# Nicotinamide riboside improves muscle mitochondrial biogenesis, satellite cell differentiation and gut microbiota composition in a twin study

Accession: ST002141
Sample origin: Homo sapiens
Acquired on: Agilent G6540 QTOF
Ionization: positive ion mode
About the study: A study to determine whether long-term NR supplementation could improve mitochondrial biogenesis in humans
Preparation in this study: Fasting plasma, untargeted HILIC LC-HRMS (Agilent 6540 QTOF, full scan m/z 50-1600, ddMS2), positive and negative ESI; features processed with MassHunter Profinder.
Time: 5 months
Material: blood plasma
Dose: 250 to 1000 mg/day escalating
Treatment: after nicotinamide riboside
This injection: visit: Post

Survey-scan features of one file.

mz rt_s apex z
754.624 328 3.8e2 -
195.074 329 8.8e2 -
644.496 329 6.1e2 -
497.424 329 4.5e2 -
221.027 329 1.7e3 -
145.097 329 7.4e2 -
316.319 329 6.1e2 -
391.102 330 1.4e3 1
237.170 330 6.9e2 -
312.363 330 5.2e2 -
390.106 330 4.4e2 -
190.106 330 3.9e2 -
265.023 331 6.1e2 -
242.224 331 4.8e2 -
105.073 331 4.1e2 -
141.066 332 1.7e3 -
413.084 332 1.3e3 -
414.269 332 8.5e2 -
380.333 332 7.1e2 -
182.985 332 5.4e2 -
226.160 332 5.2e2 -
195.185 332 4.6e2 -
161.093 332 1.6e3 -
138.057 332 9.7e2 -
141.959 332 5.0e2 -
569.382 332 4.2e2 -
376.309 332 3.9e2 -
208.133 333 7.9e2 -
202.069 333 7.6e2 -
212.176 333 6.7e2 -
199.102 333 6.0e2 -
122.053 333 5.9e2 -
198.159 333 5.8e2 -
143.081 333 4.6e2 -
114.054 334 6.0e2 -
193.141 334 6.4e2 -
155.081 334 5.8e2 -
780.631 334 5.1e2 -
316.982 335 1.3e3 -
420.016 336 1.9e3 -
148.003 336 1.6e3 -
295.001 336 1.6e3 -
463.979 336 1.3e3 -
441.997 336 1.2e3 -
435.322 336 7.5e2 -
584.470 336 6.2e2 -
237.170 336 5.7e2 -
243.290 336 4.6e2 -
377.329 336 6.3e2 -
208.136 336 5.4e2 -
239.148 336 5.0e2 -
145.076 336 4.2e2 -
541.449 336 4.1e2 -
227.171 337 6.3e2 -
168.125 337 4.8e2 -
128.081 337 4.2e2 -
272.235 337 4.2e2 -
266.223 337 3.9e2 -
239.151 339 6.1e2 -
242.220 339 3.8e2 -
250.178 339 9.3e2 -
227.152 339 5.7e2 -
395.355 339 5.6e2 -
339.037 339 4.4e2 -
199.129 340 2.1e3 -
413.267 340 1.7e3 -
504.265 340 9.0e2 -
216.923 340 7.1e2 -
548.290 340 6.6e2 -
460.237 340 6.2e2 -
384.345 340 6.0e2 -
372.185 340 6.0e2 -
226.158 340 5.2e2 -
156.041 340 4.5e2 -
361.018 340 4.4e2 -
90.976 340 2.0e3 -
294.938 340 1.5e3 -
158.964 340 1.3e3 -
144.063 340 1.1e3 -
559.520 340 4.3e2 -
90.055 342 1.2e3 -
189.124 342 6.8e2 -
317.057 342 6.0e2 -
156.113 342 4.9e2 -
146.080 342 4.7e2 -
57.033 342 4.1e2 -
56.049 342 1.4e3 -
105.073 342 7.0e2 -
383.395 342 6.4e2 -
311.313 342 4.1e2 -
394.352 343 2.1e3 -
239.148 343 7.3e2 -
784.526 343 7.2e2 -
428.341 343 5.6e2 -
165.112 343 5.2e2 -
571.462 343 5.2e2 -
182.165 343 4.4e2 -
300.201 343 4.1e2 -
584.473 343 6.8e2 -
136.112 343 6.5e2 -
425.369 343 3.9e2 -
333.299 344 5.5e2 -
148.097 345 6.5e2 -
90.935 345 5.0e2 -
336.314 346 8.0e2 -
251.187 346 5.9e2 -
114.066 347 9.4e2 -
155.117 347 4.4e2 -
136.049 347 1.4e3 -
424.363 347 1.4e3 -
168.123 347 6.8e2 -
363.307 347 4.4e2 -
213.143 347 3.9e2 -
159.113 348 1.7e3 -
259.093 348 6.7e2 -
226.181 348 5.3e2 -
210.163 348 4.5e2 -
266.222 348 4.4e2 -
380.337 349 1.1e3 -
377.324 349 8.6e2 -
193.143 349 8.0e2 -
311.315 349 7.5e2 -
425.366 349 5.7e2 -
285.299 349 5.3e2 -
453.396 349 5.2e2 -
80.947 349 4.6e2 -
203.103 350 8.0e2 -
247.141 350 7.2e2 -
312.328 350 6.7e2 -
416.146 350 6.0e2 -
708.504 350 5.0e2 -
512.415 350 1.5e3 -
321.062 350 1.4e3 -
189.087 350 1.0e3 -
199.133 350 9.1e2 -
780.630 350 6.6e2 -
167.013 350 6.4e2 -
146.080 350 5.9e2 -
237.234 350 5.3e2 -
203.065 350 5.3e2 -
570.457 351 1.5e3 -
161.092 351 1.1e3 -
138.058 351 9.9e2 -
225.133 351 8.5e2 -
546.488 351 6.6e2 -
428.389 351 6.1e2 -
752.506 351 5.4e2 -
139.050 351 5.1e2 -
428.336 351 4.5e2 -
79.989 351 4.2e2 -
116.070 351 4.2e2 -
132.101 351 1.6e3 -
157.170 351 1.4e3 -
180.087 351 1.3e3 -
540.447 351 9.3e2 -
243.287 351 6.0e2 -
754.619 351 4.3e2 -
141.066 351 4.1e2 -
162.075 351 4.0e2 -
209.134 351 3.9e2 -
245.947 352 8.0e2 -
244.191 352 7.0e2 -
394.167 352 5.6e2 -
272.233 352 5.4e2 -
436.336 352 5.2e2 -
336.315 352 5.1e2 -
198.087 353 1.0e3 -
483.407 353 8.8e2 -
173.030 354 6.5e2 -
792.515 354 4.9e2 -
469.392 354 4.7e2 -
364.341 354 9.1e2 -
208.133 354 7.6e2 -
122.056 354 6.1e2 -
157.132 354 5.1e2 -
391.341 354 4.8e2 -
791.514 354 4.6e2 -
679.510 354 4.0e2 -
309.225 355 6.7e2 -
150.127 355 4.3e2 -
180.087 356 9.3e2 -
150.112 356 5.5e2 -
316.320 356 5.3e2 -
565.566 356 5.2e2 -
378.326 356 4.9e2 -
428.383 356 4.7e2 -
182.985 356 9.3e2 -
276.196 356 7.3e2 -
409.371 356 5.4e2 -
557.444 356 4.9e2 -
336.320 357 8.3e2 -
213.196 357 5.5e2 -
261.145 357 5.4e2 -
317.057 357 4.4e2 -
149.022 357 4.1e2 -
322.286 358 6.0e2 -
628.497 358 6.6e2 -
794.654 358 4.0e2 -
56.049 359 2.3e3 -
164.029 359 1.1e3 -
394.164 359 8.1e2 -
159.114 359 6.2e2 -
572.237 359 4.6e2 -
125.107 359 1.9e3 -
350.326 359 1.3e3 -
212.143 359 7.3e2 -
176.104 359 6.8e2 -
416.148 359 4.0e2 -
527.432 360 9.3e2 -
251.184 360 6.2e2 -
547.492 360 6.2e2 -
237.167 360 4.9e2 -
304.959 360 4.8e2 -
147.113 361 2.1e3 -
600.467 361 6.4e2 -
358.092 361 3.9e2 -
197.089 361 8.0e2 -
203.112 361 5.7e2 -
272.231 361 4.9e2 -
223.991 361 3.9e2 -
116.070 362 6.8e2 -
145.076 362 4.7e2 -
123.055 362 4.3e2 -
129.102 362 1.0e3 -
295.128 362 7.2e2 -
184.073 362 5.7e2 -
244.129 363 1.4e3 -
384.346 363 7.8e2 -
227.174 363 7.1e2 -
571.459 363 6.6e2 -
155.116 363 4.7e2 -
143.118 364 7.9e2 -
184.071 364 7.6e2 -
395.356 364 6.7e2 -
658.510 364 7.5e2 -
195.184 364 5.4e2 -
679.512 364 3.8e2 -
162.113 365 7.9e2 -
378.322 365 5.6e2 -
428.337 365 5.3e2 -
134.080 365 1.8e3 -
497.423 365 5.9e2 -
203.063 365 4.7e2 -
199.130 366 6.4e2 -
111.055 366 5.4e2 -
251.186 366 4.9e2 -
152.117 366 4.3e2 -
382.379 367 1.4e3 -
125.986 367 7.6e2 -
148.112 367 4.3e2 -
250.178 367 4.2e2 -
139.050 367 4.0e2 -
229.197 367 3.9e2 -
367.151 367 1.7e3 -
435.322 367 6.9e2 -
538.534 367 4.3e2 -
148.096 367 3.8e2 -
198.160 368 9.5e2 -
227.173 368 8.5e2 -
164.091 368 6.0e2 -
436.340 369 8.0e2 -
287.244 369 7.3e2 -
312.322 369 5.9e2 -
708.503 370 6.4e2 -
311.313 370 6.1e2 -
425.367 370 5.2e2 -
225.130 370 4.4e2 -
152.038 370 4.2e2 -
310.311 370 1.7e3 -
226.160 370 9.7e2 -
384.344 370 7.1e2 -
145.985 370 6.4e2 -
663.453 371 1.3e3 -
242.222 371 5.4e2 -
284.295 372 1.4e3 1
419.315 372 4.1e2 -
383.399 372 9.3e2 -
158.963 372 5.9e2 -
317.058 372 5.1e2 -
538.541 372 4.1e2 -
308.294 373 8.3e2 -
333.297 373 6.0e2 -
243.288 373 5.5e2 -
237.233 373 5.0e2 -
276.196 373 7.0e2 -
182.962 373 5.4e2 -
384.403 373 4.4e2 -
675.676 373 3.9e2 -
64.016 374 2.0e3 -
122.054 374 7.1e2 -
251.184 374 5.9e2 -
172.956 374 4.4e2 -
322.285 375 5.6e2 -
333.302 375 5.4e2 -
413.267 375 4.9e2 -
615.486 375 4.0e2 -
223.989 375 1.0e3 -
513.419 375 5.1e2 -
282.279 375 4.3e2 -
166.054 376 2.2e3 -
556.442 376 9.2e2 -
162.075 376 5.9e2 -
339.345 376 1.5e3 -
203.064 376 5.6e2 -
191.041 378 2.0e3 -
359.093 378 7.2e2 -
371.048 378 6.7e2 -
196.144 378 5.7e2 -
453.398 378 4.7e2 -
315.127 378 2.2e3 -
369.047 378 1.8e3 -
514.108 378 1.8e3 -
331.092 378 1.5e3 -
152.031 378 1.4e3 -
809.524 378 1.3e3 1
488.132 378 9.2e2 -
230.120 378 8.4e2 -
537.099 378 8.0e2 -
578.103 378 5.4e2 -
504.998 378 4.7e2 -
353.076 378 4.6e2 -
141.103 378 4.4e2 -
478.038 379 2.1e3 -
342.063 379 2.1e3 -
184.144 379 1.9e3 -
346.058 379 1.8e3 -
151.048 379 1.1e3 -
682.161 379 9.9e2 -
546.488 379 9.0e2 -
343.064 379 8.0e2 -
439.382 379 7.9e2 -
643.271 379 7.2e2 -
540.234 379 7.0e2 -
349.066 379 6.5e2 -
495.132 379 5.7e2 -
336.317 379 5.3e2 -
416.142 379 4.9e2 -
640.068 379 4.8e2 -
499.143 380 6.5e2 -
309.986 380 8.2e2 -
226.158 380 8.2e2 -
112.038 380 6.5e2 -
754.618 380 5.8e2 -
149.023 380 4.4e2 -
242.021 381 6.0e2 -
157.170 381 8.8e2 -
483.408 381 7.9e2 -
377.326 381 6.5e2 -
237.168 381 5.5e2 -
707.491 381 5.0e2 -
708.502 381 4.5e2 -
104.071 382 1.4e3 -
173.092 382 8.5e2 -
139.049 382 4.0e2 -
436.341 383 1.1e3 -
272.233 383 4.8e2 -
351.327 383 4.5e2 -
295.207 383 4.2e2 -
227.176 384 6.7e2 -
210.161 384 5.1e2 -
781.636 384 4.9e2 -
493.087 384 5.0e2 -
644.494 384 4.4e2 -
1060.010 385 2.2e3 1
823.065 385 1.1e3 -
116.033 385 8.5e2 -
162.075 385 6.3e2 -
500.045 385 5.5e2 -
88.039 385 5.1e2 -
382.993 385 5.0e2 -
237.231 385 4.9e2 -
496.338 385 4.8e2 -
184.072 385 4.0e2 -
1059.006 386 1.3e3 -
394.166 386 7.9e2 -
527.433 386 6.6e2 -
1064.989 386 5.7e2 2
111.055 386 4.5e2 -
345.022 386 2.2e3 -
1382.030 386 1.2e3 -
1435.955 386 1.2e3 -
1035.026 386 1.0e3 -
781.640 386 7.3e2 -
303.028 386 6.8e2 -
1434.960 386 6.7e2 -
371.076 386 6.2e2 -
875.514 386 4.7e2 2
755.624 386 4.1e2 -
1383.035 387 1.9e3 -
132.066 387 1.2e3 -
1382.040 387 1.2e3 -
381.985 387 6.5e2 -
1248.483 387 4.7e2 2
658.513 387 4.4e2 -
229.198 387 4.3e2 -
675.672 387 4.2e2 -
891.984 387 4.0e2 2
1036.028 387 2.1e3 -
344.014 387 1.4e3 -
690.025 387 1.2e3 -
